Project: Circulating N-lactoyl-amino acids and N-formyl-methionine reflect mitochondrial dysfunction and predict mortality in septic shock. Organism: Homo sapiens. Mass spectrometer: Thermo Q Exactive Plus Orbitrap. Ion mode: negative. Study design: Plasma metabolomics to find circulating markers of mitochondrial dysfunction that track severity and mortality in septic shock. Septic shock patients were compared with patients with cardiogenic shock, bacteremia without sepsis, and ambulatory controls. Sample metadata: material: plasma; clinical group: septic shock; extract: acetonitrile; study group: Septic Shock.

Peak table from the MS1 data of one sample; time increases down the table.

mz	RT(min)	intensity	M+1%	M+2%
158.939	3.35	1.9e5	-	-
207.029	3.35	1.7e5	-	-
363.076	3.35	1.5e5	-	-
367.055	3.35	1.5e5	-	-
202.032	3.35	1.3e5	-	-
495.296	3.35	1.3e5	36	-
176.961	3.35	1.2e5	-	-
343.995	3.35	1.2e5	-	-
119.050	3.35	1.2e5	-	-
300.067	3.35	1.2e5	-	-
186.113	3.35	1.1e5	-	-
186.077	3.35	9.3e4	-	-
271.041	3.35	9.0e4	-	-
386.062	3.35	8.6e4	-	-
463.234	3.35	7.2e4	-	-
321.001	3.35	6.2e4	-	-
156.013	3.35	5.5e4	-	-
171.052	3.37	2.4e5	-	-
134.037	3.37	2.2e5	-	-
172.098	3.37	2.0e5	-	-
172.061	3.37	1.7e5	-	-
128.047	3.37	1.1e5	-	-
277.089	3.37	1.0e5	-	-
143.046	3.37	1.0e5	-	-
278.975	3.37	9.6e4	-	-
175.001	3.37	8.9e4	-	-
166.984	3.37	8.3e4	-	-
369.052	3.37	7.9e4	-	-
257.176	3.37	7.4e4	-	-
113.036	3.37	5.7e4	-	-
346.092	3.39	8.5e5	-	-
310.116	3.39	7.1e5	12	-
208.935	3.39	5.1e5	-	-
252.942	3.39	4.3e5	-	-
348.089	3.39	2.6e5	-	-
254.939	3.39	2.2e5	-	-
276.978	3.39	2.0e5	-	-
210.932	3.39	2.0e5	-	-
461.129	3.39	1.8e5	-	-
222.968	3.39	1.2e5	-	-
251.945	3.39	1.1e5	-	-
253.942	3.39	8.1e4	-	-
314.905	3.39	8.0e4	-	-
737.787	3.39	6.1e4	-	-
444.260	3.39	6.1e4	-	-
407.280	3.39	5.8e4	-	-
102.064	3.39	4.8e4	-	-
330.919	3.41	4.1e5	25	44
312.908	3.41	1.8e5	-	-
463.126	3.41	1.3e5	-	-
385.028	3.41	1.2e5	-	-
234.931	3.41	1.1e5	-	-
199.954	3.41	1.0e5	-	-
387.025	3.41	4.4e4	-	-
185.022	3.42	1.2e6	5	31
245.078	3.42	8.4e5	9	-
258.921	3.42	2.4e5	-	-
276.055	3.42	2.3e5	-	-
288.996	3.42	8.3e4	-	-
257.925	3.42	5.0e4	-	-
114.031	3.44	4.1e5	-	-
193.013	3.44	3.5e5	-	-
253.019	3.44	2.9e5	-	-
97.005	3.44	2.1e5	-	-
195.010	3.44	1.3e5	-	-
276.932	3.44	1.0e5	-	-
500.161	3.44	8.6e4	-	-
172.958	3.44	6.5e4	-	-
158.034	3.44	5.7e4	-	-
464.184	3.44	5.6e4	-	-
252.023	3.44	5.3e4	-	-
305.055	3.46	1.1e6	11	32
90.010	3.46	7.6e4	-	-
137.036	3.48	1.6e5	-	-
240.064	3.48	5.6e4	-	-
197.958	3.50	1.7e5	-	-
651.700	3.50	1.4e5	68	-
293.055	3.50	6.1e4	-	-
171.139	3.50	4.4e4	-	-
198.954	3.53	8.1e5	-	-
151.040	3.53	3.6e5	-	-
301.120	3.53	1.0e5	-	-
619.289	3.55	8.5e5	30	9
599.321	3.55	3.2e5	28	-
411.108	3.55	1.3e5	-	-
232.925	3.55	4.4e4	-	-
526.248	3.57	4.3e5	-	-
597.305	3.57	3.9e5	32	-
332.077	3.57	1.7e5	-	-
239.060	3.57	9.3e4	-	-
318.989	3.57	8.0e4	-	-
99.926	3.57	6.6e4	-	-
283.012	3.57	5.5e4	-	-
334.074	3.57	5.1e4	-	-
595.289	3.59	6.8e5	31	-
529.193	3.59	2.3e5	25	-
296.100	3.59	7.5e4	-	-
239.040	3.59	6.1e4	-	-
278.055	3.59	6.0e4	-	-
204.030	3.61	2.9e5	-	-
216.029	3.61	1.7e5	-	-
344.157	3.61	1.1e5	-	-
479.229	3.61	7.0e4	-	-
262.620	3.63	1.2e6	-	-
739.803	3.63	1.1e6	16	31
84.951	3.63	5.6e5	-	-
77.016	3.63	3.3e5	-	-
293.066	3.63	2.6e5	-	-
156.067	3.63	2.4e5	-	-
279.112	3.63	1.3e5	-	-
177.042	3.63	6.6e4	-	-
91.967	3.63	5.3e4	-	-
156.041	3.63	5.2e4	-	-
218.026	3.63	5.0e4	-	-
72.943	3.65	8.8e5	-	-
350.088	3.65	5.1e5	-	-
74.025	3.65	2.1e5	-	-
264.626	3.65	1.9e5	-	-
123.949	3.65	1.4e5	-	-
527.251	3.65	1.4e5	-	-
275.104	3.65	1.0e5	-	-
838.005	3.65	1.0e5	-	-
384.185	3.65	8.4e4	-	-
295.063	3.65	7.7e4	-	-
248.064	3.65	7.3e4	-	-
836.008	3.65	6.9e4	-	-
244.041	3.65	6.8e4	-	-
297.243	3.65	4.8e4	-	-
139.985	3.67	9.8e5	-	-
516.098	3.67	9.4e5	22	-
106.059	3.67	8.0e5	-	-
462.286	3.67	5.7e5	-	-
252.088	3.67	5.0e5	-	-
159.103	3.67	4.9e5	-	-
267.035	3.67	4.2e5	-	-
335.135	3.67	3.6e5	-	-
303.012	3.67	2.9e5	-	-
479.203	3.67	2.8e5	-	-
335.102	3.67	2.1e5	-	-
611.380	3.67	1.7e5	-	-
280.236	3.67	1.1e5	-	-
141.980	3.67	1.1e5	-	-
363.166	3.67	1.1e5	-	-
307.119	3.67	1.0e5	-	-
217.062	3.67	9.1e4	-	-
117.039	3.67	8.5e4	-	-
138.988	3.67	5.9e4	-	-
70.946	3.68	9.4e5	-	-
134.013	3.68	5.8e5	-	-
142.973	3.68	5.6e5	-	-
245.093	3.68	5.3e5	-	-
140.976	3.68	5.2e5	-	-
87.973	3.68	4.6e5	-	-
219.114	3.68	4.1e5	-	-
89.970	3.68	3.0e5	-	-
98.036	3.68	2.7e5	-	-
225.076	3.68	2.5e5	-	-
74.940	3.68	2.3e5	-	-
138.056	3.68	2.2e5	-	-
326.088	3.68	2.1e5	-	-
136.010	3.68	2.0e5	-	-
125.946	3.68	1.8e5	-	-
125.036	3.68	1.6e5	-	-
303.233	3.68	1.3e5	-	-
335.116	3.68	1.2e5	-	-
253.218	3.68	1.1e5	-	-
233.045	3.68	1.1e5	-	-
108.920	3.68	9.3e4	-	-
117.019	3.70	1.1e6	-	-
286.115	3.70	1.1e6	29	-
112.986	3.70	7.8e5	-	-
321.056	3.70	5.7e5	-	-
105.019	3.70	4.1e5	-	-
119.045	3.70	3.6e5	-	-
297.062	3.70	3.2e5	-	-
193.979	3.70	2.8e5	-	-
108.029	3.70	2.0e5	-	-
336.160	3.70	1.6e5	-	-
288.779	3.70	1.4e5	-	-
291.210	3.70	1.3e5	-	-
229.081	3.70	1.2e5	-	-
266.039	3.70	1.2e5	-	-
115.006	3.70	1.1e5	-	-
88.041	3.70	9.3e4	-	-
109.041	3.70	9.1e4	-	-
429.242	3.70	8.9e4	-	-
222.077	3.72	1.2e6	-	-
116.035	3.72	1.1e6	-	-
313.093	3.72	1.1e6	-	-
144.067	3.72	1.0e6	-	-
347.047	3.72	1.0e6	-	-
309.055	3.72	7.9e5	-	-
126.031	3.72	7.2e5	-	-
161.046	3.72	7.1e5	-	-
88.004	3.72	7.1e5	-	-
357.083	3.72	7.0e5	19	-
158.082	3.72	6.9e5	-	-
481.244	3.72	6.3e5	19	-
112.999	3.72	6.1e5	-	-
145.051	3.72	5.9e5	-	-
